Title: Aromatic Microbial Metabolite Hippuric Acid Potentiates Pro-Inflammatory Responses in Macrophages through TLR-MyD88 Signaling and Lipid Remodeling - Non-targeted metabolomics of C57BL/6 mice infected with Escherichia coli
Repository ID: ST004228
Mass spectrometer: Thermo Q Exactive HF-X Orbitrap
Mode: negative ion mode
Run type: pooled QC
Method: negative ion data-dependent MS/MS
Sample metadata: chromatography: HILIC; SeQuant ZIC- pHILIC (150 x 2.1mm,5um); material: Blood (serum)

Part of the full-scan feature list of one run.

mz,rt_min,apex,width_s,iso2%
115.0764,13.16,1.0e6,19,-
94.9903,13.16,7.7e5,7,-
94.9806,13.19,5.9e6,15,-
191.0198,13.19,1.4e6,5,-
254.9818,13.19,9.1e5,12,5
76.9700,13.19,3.4e5,47,-
84.0091,13.21,4.7e6,14,-
174.9530,13.21,5.7e5,7,-
86.9747,13.22,2.4e6,10,-
96.9697,13.22,1.4e6,10,-
191.0198,13.23,1.4e6,7,-
101.0608,13.26,1.1e6,37,-
117.9286,13.26,9.3e5,9,-
84.0091,13.28,4.7e6,9,-
219.1755,13.28,2.6e6,18,-
196.9387,13.29,1.2e6,29,-
87.0451,13.29,6.8e5,15,-
96.9697,13.37,1.3e6,5,-
174.9522,13.37,6.0e5,10,-
93.0346,13.38,2.9e6,12,-
94.9903,13.38,7.4e5,13,-
86.9747,13.43,2.4e6,20,-
809.2581,13.43,9.5e5,11,-
174.9524,13.43,6.1e5,21,-
191.0198,13.46,1.3e6,13,-
101.0607,13.46,1.0e6,7,-
539.1688,13.46,4.3e5,11,-
219.1755,13.47,2.6e6,13,-
145.0982,13.47,1.7e6,4,-
87.0451,13.47,6.8e5,7,-
234.9236,13.52,1.1e6,134,-
252.9342,13.52,4.2e5,81,-
191.0198,13.55,1.7e6,14,-
145.0982,13.56,2.4e6,9,-
78.9590,13.56,1.6e6,22,-
194.9059,13.56,9.7e5,100,-
89.0244,13.56,7.8e5,17,-
93.0346,13.58,3.0e6,14,-
138.0196,13.58,2.4e6,24,-
101.0607,13.58,1.0e6,4,-
143.1077,13.59,1.4e6,15,-
94.9903,13.59,7.5e5,7,-
84.0091,13.64,4.5e6,7,-
94.9806,13.67,5.3e6,3,-
238.8918,13.67,3.6e5,12,-
84.0091,13.68,5.0e6,4,-
117.9286,13.68,7.9e5,12,-
94.9806,13.70,5.6e6,6,-
138.0196,13.71,2.3e6,4,-
214.9368,13.71,1.4e6,12,-
96.9697,13.71,1.2e6,11,-
93.0346,13.73,2.8e6,6,-
94.9902,13.73,6.5e5,8,-
117.9286,13.74,8.7e5,18,-
115.0764,13.77,1.0e6,22,-
121.0294,13.79,1.0e6,26,-
87.0451,13.79,6.9e5,19,-
84.0091,13.80,4.5e6,12,-
93.0346,13.80,2.9e6,5,-
138.0196,13.80,2.4e6,13,-
78.9591,13.80,1.5e6,12,-
191.0198,13.80,1.0e6,16,-
101.0608,13.80,1.0e6,11,-
73.0295,13.80,4.7e5,89,-
173.1045,13.82,8.1e5,4,-
196.9387,13.83,1.1e6,20,-
219.1755,13.85,2.5e6,21,-
214.9368,13.85,1.5e6,24,-
94.9903,13.85,6.0e5,11,-
174.9525,13.85,5.9e5,45,-
94.9806,13.91,5.1e6,5,-
173.1045,13.91,4.4e6,5,-
87.0451,13.92,6.6e5,8,-
131.0825,13.94,9.6e5,5,-
96.9697,13.97,1.3e6,14,-
87.0451,13.97,7.3e5,4,-
94.9903,13.97,6.4e5,14,-
131.0826,13.99,1.4e6,6,-
101.0608,13.99,1.0e6,14,-
525.0330,13.99,3.9e5,13,-
138.0197,14.01,2.5e6,5,-
117.9287,14.03,7.9e5,4,-
94.9807,14.04,5.4e6,3,-
219.1756,14.04,2.5e6,4,-
78.9591,14.04,1.4e6,8,-
191.0198,14.04,9.5e5,12,-
93.0346,14.06,2.9e6,17,-
86.9747,14.06,2.3e6,13,-
183.1127,14.06,9.4e5,14,-
89.0244,14.06,7.3e5,24,-
94.9806,14.07,5.5e6,4,-
91.0221,14.07,1.8e6,19,-
138.0196,14.11,2.4e6,5,-
87.0451,14.11,7.0e5,6,-
101.0608,14.13,1.0e6,19,-
117.9286,14.13,8.9e5,6,-
96.9697,14.14,1.2e6,6,-
121.0295,14.14,1.0e6,19,-
143.1077,14.16,1.7e6,25,-
214.9368,14.17,1.5e6,5,-
94.9902,14.19,6.0e5,3,-
96.9697,14.20,1.2e6,14,-
196.9387,14.20,1.1e6,6,-
86.9747,14.22,2.3e6,6,-
138.0196,14.22,2.3e6,15,-
191.0199,14.22,6.8e5,5,-
78.9591,14.23,1.3e6,15,-
87.0451,14.23,7.0e5,10,-
174.9524,14.23,6.4e5,17,-
84.0091,14.31,4.1e6,4,-
117.9286,14.31,7.9e5,11,-
93.0346,14.32,2.7e6,6,-
94.9903,14.34,6.3e5,15,-
84.0091,14.35,4.4e6,11,-
191.0198,14.37,8.1e5,6,-
87.0451,14.38,6.9e5,11,-
86.9747,14.40,2.3e6,11,-
94.9806,14.41,5.4e6,4,-
214.9368,14.41,1.5e6,21,-
117.9286,14.41,7.9e5,6,-
140.9611,14.43,3.4e5,14,-
94.9806,14.44,5.8e6,4,-
84.0091,14.44,4.6e6,8,-
89.0244,14.44,7.1e5,12,-
174.9524,14.47,6.1e5,25,-
76.9700,14.47,3.1e5,25,-
138.0196,14.49,2.4e6,7,-
91.0221,14.49,1.8e6,14,-
196.9387,14.50,1.2e6,21,-
157.1233,14.50,1.1e6,6,-
87.0451,14.50,6.9e5,6,-
101.0607,14.52,9.6e5,5,-
219.1755,14.55,2.5e6,7,-
115.0764,14.57,9.9e5,13,-
96.9697,14.59,1.2e6,16,-
105.9894,14.59,5.1e5,70,-
117.9286,14.61,8.2e5,14,-
214.9368,14.62,1.5e6,8,-
121.0294,14.62,1.0e6,22,-
84.0091,14.64,4.3e6,6,-
191.0198,14.64,7.4e5,6,-
73.0295,14.64,4.4e5,4,-
143.1077,14.65,1.4e6,13,-
101.0608,14.66,1.1e6,7,-
86.9747,14.68,3.0e6,15,-
93.0346,14.68,2.9e6,7,-
219.1755,14.68,2.6e6,14,-
91.0221,14.68,1.7e6,15,-
94.9903,14.68,8.1e5,12,-
87.0451,14.68,7.5e5,17,-
138.0196,14.69,2.4e6,14,-
84.0091,14.71,4.2e6,11,-
93.0346,14.72,2.8e6,9,-
96.9697,14.72,1.2e6,20,-
101.0607,14.72,1.0e6,7,-
78.9590,14.75,1.3e6,15,-
214.9368,14.77,1.5e6,6,-
115.0764,14.78,9.5e5,11,-
121.0294,14.81,9.6e5,10,-
94.9909,14.83,6.2e5,5,-
174.9523,14.83,5.3e5,23,-
219.1755,14.84,2.5e6,4,-
89.0244,14.84,6.4e5,4,-
138.0196,14.86,2.3e6,4,-
76.9700,14.87,3.4e5,24,-
101.0608,14.89,9.8e5,5,-
73.0295,14.89,4.7e5,33,-
93.0345,14.93,2.9e6,4,-
117.9286,14.93,7.6e5,29,-
219.1755,14.95,2.5e6,13,-
174.9531,14.95,6.3e5,10,-
89.0244,14.96,6.5e5,24,-
91.0221,15.01,1.8e6,29,-
78.9590,15.01,1.2e6,4,-
94.9807,15.02,5.4e6,5,-
115.0764,15.05,1.0e6,13,-
121.0294,15.05,9.5e5,4,-
94.9806,15.07,5.4e6,17,-
84.0091,15.07,4.3e6,13,-
93.0346,15.07,2.8e6,7,-
138.0196,15.07,2.4e6,13,-
157.1233,15.07,1.1e6,23,-
101.0607,15.07,1.0e6,12,-
174.9611,15.07,5.0e5,23,-
86.9747,15.08,2.3e6,21,-
191.0198,15.08,6.8e5,18,-
87.0451,15.10,6.6e5,7,-
194.9059,15.11,8.2e5,53,-
196.9386,15.13,1.2e6,16,-
96.9697,15.17,1.1e6,19,-
101.0607,15.20,1.1e6,4,-
214.9368,15.22,1.5e6,26,-
93.0345,15.23,2.8e6,17,-
219.1755,15.23,2.4e6,11,-
143.1077,15.23,1.4e6,11,-
87.0451,15.23,7.5e5,7,-
101.0607,15.25,1.0e6,6,-
78.9590,15.26,1.3e6,22,-
174.9524,15.28,4.9e5,21,-
84.0091,15.29,4.2e6,11,-
87.0451,15.31,6.6e5,4,-
214.9367,15.32,1.4e6,5,-
143.1077,15.32,1.3e6,5,-
94.9806,15.35,5.5e6,4,-
174.9611,15.35,5.0e5,42,-
73.0294,15.35,4.7e5,10,-
115.0764,15.37,9.9e5,18,-
86.9747,15.40,2.5e6,14,-
196.9387,15.40,1.2e6,10,-
117.9286,15.40,7.3e5,14,-
89.0244,15.40,6.4e5,6,-
93.0346,15.41,2.8e6,10,-
121.0294,15.41,9.2e5,8,-
87.0451,15.41,7.3e5,7,-
94.9903,15.41,6.7e5,6,-
84.0091,15.43,4.1e6,72,-
157.1233,15.44,1.1e6,14,-
174.9623,15.44,3.7e5,13,-
86.9747,15.46,3.2e6,7,-
138.0196,15.46,2.5e6,30,-
91.0221,15.46,1.8e6,36,-
101.0608,15.46,1.0e6,9,-
73.0295,15.46,5.4e5,6,-
214.9368,15.47,1.5e6,11,-
94.9904,15.47,7.6e5,13,-
94.9902,15.49,6.6e5,3,-
174.9525,15.49,5.3e5,28,-
96.9697,15.52,1.1e6,4,-
87.0451,15.52,6.9e5,4,-
93.0346,15.53,2.7e6,5,-
121.0294,15.53,9.5e5,12,-
143.1077,15.56,1.5e6,16,-
117.9286,15.56,7.2e5,7,-
93.0346,15.61,2.7e6,4,-
214.9368,15.62,1.5e6,4,-
78.9590,15.62,1.4e6,5,-
121.0294,15.65,1.0e6,5,-
93.0345,15.67,2.8e6,5,-
143.1077,15.67,1.5e6,9,-
196.9386,15.67,1.1e6,4,-
96.9697,15.68,1.2e6,12,-
94.9906,15.68,7.3e5,9,-
89.0244,15.68,6.3e5,25,-
216.9254,15.68,5.7e5,119,-
374.8789,15.68,5.3e5,104,-
157.1233,15.70,1.1e6,8,-
115.0764,15.70,1.0e6,10,-
117.9286,15.70,7.5e5,5,-
214.9368,15.72,1.4e6,9,-
93.0346,15.74,2.9e6,8,-
219.1755,15.74,2.7e6,30,-
78.9591,15.74,1.4e6,8,-
196.9387,15.74,1.4e6,4,-
234.9360,15.74,8.3e5,114,-
87.0451,15.74,7.3e5,10,-
121.0294,15.75,9.5e5,5,-
94.9929,15.75,3.8e5,8,-
94.9903,15.77,7.9e5,7,-
174.9531,15.78,4.7e5,13,-
548.8673,15.81,9.1e5,110,-
144.9754,15.83,6.6e5,5,-
94.9806,15.84,5.5e6,12,-
100.9856,15.84,1.9e6,5,-
372.9028,15.84,1.5e6,15,3
96.9697,15.84,1.0e6,24,-
115.0764,15.84,9.6e5,14,-
117.9286,15.84,7.1e5,10,-
570.8495,15.84,6.2e5,8,-
166.0543,15.86,7.1e5,32,-
394.8848,15.87,1.2e6,8,-
86.9747,15.89,2.6e6,7,-
94.9902,15.89,6.8e5,6,-
592.8316,15.89,4.4e5,6,-
416.8670,15.90,1.2e6,6,-
194.9059,15.90,9.7e5,4,-
614.8138,15.90,3.5e5,6,-
636.7961,15.90,3.3e5,6,-
162.9602,15.92,1.6e6,4,-
438.8489,15.92,8.4e5,6,-
166.9574,15.93,1.3e6,4,-
460.8312,15.93,4.8e5,7,-
392.8582,15.93,3.3e5,5,-
122.9675,15.95,3.8e6,4,-
143.1077,15.95,1.4e6,9,-
335.8762,15.95,4.2e5,7,-
456.8316,15.95,3.3e5,5,-
162.9601,15.96,5.0e6,3,-
346.8670,15.96,6.0e5,6,-
94.9925,15.96,5.7e5,10,-
138.0196,15.98,2.1e6,5,-
194.9059,15.98,1.7e6,7,-
146.9659,15.98,9.9e5,10,-
117.9286,15.98,7.5e5,16,-
452.8317,15.98,6.8e5,8,-
399.8491,15.98,6.7e5,6,-
89.0244,15.98,5.5e5,23,-
419.8457,15.98,5.3e5,7,-
388.8585,15.98,4.8e5,7,-
219.1756,15.99,2.7e6,8,-
91.0221,15.99,1.6e6,7,-
505.8140,15.99,5.0e5,6,-
472.8277,15.99,4.8e5,6,-
664.7618,15.99,3.5e5,11,-
174.9531,15.99,3.1e5,7,-
145.9835,16.01,9.8e5,4,-
525.8103,16.01,4.8e5,7,-
258.9132,16.02,2.7e6,9,-
218.9207,16.02,2.6e6,6,-
86.9747,16.04,2.8e6,6,-
91.0221,16.05,1.9e6,34,-
711.7579,16.05,4.1e5,9,-
96.9883,16.08,5.5e6,5,-
157.1233,16.11,1.3e6,45,-
228.9244,16.11,4.5e5,8,-
630.1187,16.11,3.2e5,18,-
93.0345,16.13,2.8e6,28,-
236.9313,16.13,2.2e6,35,-
219.1755,16.14,3.1e6,34,-
162.9559,16.15,8.8e5,16,-
294.8929,16.15,4.0e5,4,-
258.9132,16.17,5.6e6,21,-
218.9207,16.18,4.2e6,30,-
324.8851,16.18,2.6e6,27,-
789.4059,16.18,5.4e5,12,-
190.9550,16.18,4.9e5,22,-
294.9128,16.18,3.6e5,9,-
736.0835,16.18,3.5e5,7,-
585.7971,16.20,9.2e5,25,-
754.0844,16.20,6.2e5,17,-
394.3657,16.20,3.8e5,13,-
163.5674,16.20,3.3e5,21,-
100.9834,16.21,5.6e5,5,-
228.9252,16.22,1.3e6,8,-
334.8840,16.22,6.9e5,7,-
207.9534,16.22,4.4e5,18,-
446.8462,16.24,2.3e6,17,-
420.8648,16.24,9.6e5,14,-
658.7757,16.24,6.5e5,20,-
580.3133,16.24,6.2e5,18,-
683.7752,16.24,5.3e5,9,-
838.0577,16.24,5.1e5,14,-
744.7444,16.24,4.7e5,16,-
802.7383,16.24,4.5e5,7,-
401.8712,16.25,4.2e6,17,-
453.8506,16.25,3.3e6,14,-
401.3699,16.25,2.8e6,14,-
470.8421,16.25,2.0e6,23,-
336.9007,16.25,1.9e6,17,-
298.9057,16.25,1.7e6,27,-
164.9642,16.25,1.7e6,21,-
441.8642,16.25,1.3e6,17,-
507.8361,16.25,1.2e6,16,-
228.9386,16.25,1.1e6,20,-
162.9641,16.25,9.9e5,20,-
442.8651,16.25,7.5e5,17,-
642.7791,16.25,6.7e5,17,-
560.3168,16.25,6.6e5,18,-
334.9083,16.25,6.2e5,19,-
552.8111,16.25,5.9e5,27,-
294.9131,16.25,5.7e5,9,-
302.9031,16.25,5.2e5,29,-
739.2609,16.25,4.8e5,10,-
336.8950,16.25,4.7e5,17,-
166.9615,16.25,3.6e5,15,-
661.4506,16.25,3.4e5,12,-
303.9032,16.25,3.3e5,10,-
480.3338,16.25,3.2e5,17,-
718.7628,16.26,5.3e6,14,-
824.7275,16.26,5.1e6,14,4
632.7940,16.26,3.2e6,13,-
685.7763,16.26,2.8e6,15,-
86.9747,16.26,2.6e6,4,-
202.9527,16.26,2.0e6,21,-
930.6923,16.26,1.8e6,16,-
246.9425,16.26,1.8e6,19,-
771.7449,16.26,1.4e6,16,-
791.7412,16.26,1.3e6,12,-
521.8235,16.26,1.1e6,13,-
683.4409,16.26,9.4e5,12,-
123.9707,16.26,8.9e5,23,-
303.9091,16.26,8.9e5,14,-
732.0935,16.26,8.5e5,15,-
691.7614,16.26,8.1e5,11,-
558.7961,16.26,7.7e5,18,-
666.2819,16.26,7.0e5,15,-
844.7230,16.26,5.6e5,17,-
767.4151,16.26,5.6e5,7,-
877.7091,16.26,5.6e5,7,-
719.2641,16.26,5.5e5,8,-
601.8061,16.26,4.9e5,11,-
797.7266,16.26,4.8e5,8,-
696.7731,16.26,4.6e5,9,-
362.8769,16.26,4.1e5,9,-
166.9531,16.26,4.1e5,14,-
162.9776,16.26,3.7e5,12,-
68.0901,16.26,3.6e5,14,-
771.4049,16.26,3.5e5,14,-
122.9639,16.26,3.4e5,24,-
559.8151,16.28,4.9e6,13,-
579.8116,16.28,4.8e6,15,-
